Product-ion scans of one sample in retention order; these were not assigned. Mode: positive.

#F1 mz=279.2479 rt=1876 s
[149.127, 27];
[191.117, 4];
[201.159, 17];
[205.079, 16];
[219.077, 100]

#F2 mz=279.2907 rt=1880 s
[149.134, 22];
[150.180, 4];
[201.237, 16];
[202.241, 5];
[205.169, 20];
[219.123, 100];
[223.211, 5];
[233.148, 5];
[237.836, 6];
[261.150, 9]

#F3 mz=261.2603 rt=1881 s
[189.077, 12];
[197.160, 21];
[199.157, 34];
[201.148, 38];
[203.199, 26];
[205.148, 12];
[215.121, 100];
[242.273, 7];
[243.168, 70]

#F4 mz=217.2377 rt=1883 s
[170.176, 23];
[174.937, 26];
[204.086, 100]

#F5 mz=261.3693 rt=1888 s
[201.149, 14];
[215.049, 74];
[243.157, 100]

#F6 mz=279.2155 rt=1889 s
[149.099, 44];
[201.170, 17];
[205.056, 9];
[215.205, 5];
[219.127, 100];
[242.211, 3]

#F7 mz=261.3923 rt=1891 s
[155.148, 7];
[173.133, 23];
[215.117, 100];
[219.179, 6];
[225.117, 27];
[243.077, 18]

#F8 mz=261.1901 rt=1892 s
[110.148, 17];
[173.221, 18];
[177.148, 7];
[189.211, 17];
[197.227, 12];
[199.180, 14];
[201.180, 15];
[215.155, 51];
[225.086, 10];
[243.173, 100]

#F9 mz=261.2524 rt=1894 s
[165.176, 5];
[173.023, 15];
[175.179, 35];
[197.054, 15];
[199.211, 10];
[215.180, 87];
[219.179, 26];
[225.262, 17];
[243.262, 100]

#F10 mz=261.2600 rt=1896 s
[133.086, 12];
[173.180, 38];
[177.148, 5];
[185.991, 8];
[187.193, 37];
[197.085, 9];
[215.213, 100];
[225.211, 20];
[233.086, 7];
[243.188, 84]

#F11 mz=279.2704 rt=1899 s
[149.134, 24];
[195.148, 3];
[201.148, 31];
[205.161, 33];
[219.122, 100];
[223.211, 3];
[243.208, 8]

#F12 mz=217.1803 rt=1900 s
[119.085, 62];
[127.304, 100];
[188.054, 52]

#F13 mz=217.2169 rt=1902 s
[175.086, 22];
[193.992, 100];
[198.094, 26];
[199.148, 13]

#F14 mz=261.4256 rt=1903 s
[97.300, 4];
[145.277, 10];
[187.429, 18];
[191.304, 8];
[215.214, 100];
[243.165, 78]

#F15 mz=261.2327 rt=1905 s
[173.179, 56];
[187.148, 52];
[197.023, 24];
[199.179, 55];
[203.148, 39];
[215.173, 85];
[219.183, 100];
[242.274, 29];
[243.102, 98];
[243.265, 24]

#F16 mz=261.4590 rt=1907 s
[173.147, 10];
[187.117, 64];
[197.086, 38];
[199.178, 12];
[201.117, 12];
[203.242, 5];
[215.109, 74];
[233.135, 67];
[243.082, 100];
[243.256, 25]

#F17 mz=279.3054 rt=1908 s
[149.127, 50];
[201.217, 17];
[204.968, 4];
[205.176, 6];
[219.151, 100]

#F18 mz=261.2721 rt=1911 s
[171.179, 5];
[173.148, 5];
[189.133, 17];
[201.185, 44];
[215.185, 61];
[225.082, 16];
[243.185, 100]

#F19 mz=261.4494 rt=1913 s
[197.180, 35];
[199.179, 7];
[201.242, 13];
[203.210, 6];
[215.177, 100];
[225.168, 33];
[243.130, 69]

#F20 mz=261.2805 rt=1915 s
[143.023, 11];
[169.117, 5];
[173.210, 4];
[187.157, 35];
[203.055, 11];
[215.174, 57];
[225.180, 9];
[242.242, 9];
[243.120, 100];
[243.256, 10]

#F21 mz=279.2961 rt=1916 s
[149.056, 39];
[201.167, 9];
[205.089, 15];
[205.261, 6];
[219.169, 100];
[243.054, 6]

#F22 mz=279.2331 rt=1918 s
[149.121, 69];
[188.961, 4];
[201.151, 17];
[204.773, 6];
[205.075, 20];
[215.117, 5];
[218.211, 5];
[219.129, 100]

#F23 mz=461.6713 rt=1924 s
[148.991, 4];
[177.148, 7];
[335.387, 8];
[361.337, 10];
[419.403, 100];
[420.328, 12];
[444.427, 4]

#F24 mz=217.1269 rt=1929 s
[170.117, 29];
[175.082, 100];
[187.242, 36];
[193.884, 23]

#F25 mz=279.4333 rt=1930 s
[149.093, 22];
[201.107, 11];
[205.168, 13];
[219.096, 100]

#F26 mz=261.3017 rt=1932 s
[145.122, 7];
[187.085, 8];
[197.179, 6];
[201.118, 28];
[202.996, 15];
[203.202, 5];
[215.180, 100];
[225.086, 14];
[237.866, 6];
[243.156, 33]

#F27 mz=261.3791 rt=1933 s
[187.179, 26];
[201.224, 56];
[203.146, 3];
[215.153, 69];
[217.086, 9];
[243.127, 100]

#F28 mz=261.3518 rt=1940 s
[147.116, 18];
[161.148, 17];
[197.157, 53];
[199.148, 34];
[201.087, 21];
[203.086, 25];
[215.184, 20];
[219.026, 16];
[233.201, 94];
[243.160, 100]

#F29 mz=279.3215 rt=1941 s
[149.100, 25];
[167.179, 7];
[200.773, 11];
[201.154, 28];
[205.044, 12];
[219.127, 100];
[219.265, 7];
[220.117, 4]

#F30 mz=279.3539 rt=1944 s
[147.054, 5];
[149.113, 24];
[201.148, 14];
[205.114, 20];
[207.086, 5];
[219.134, 100];
[233.065, 4]

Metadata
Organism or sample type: Tithonia diversifolia
Sample: method: positive mode, ion trap; extract: methanol:water 7:3; material: leaves
Study: C.lacinia e T. diversifolia
MassIVE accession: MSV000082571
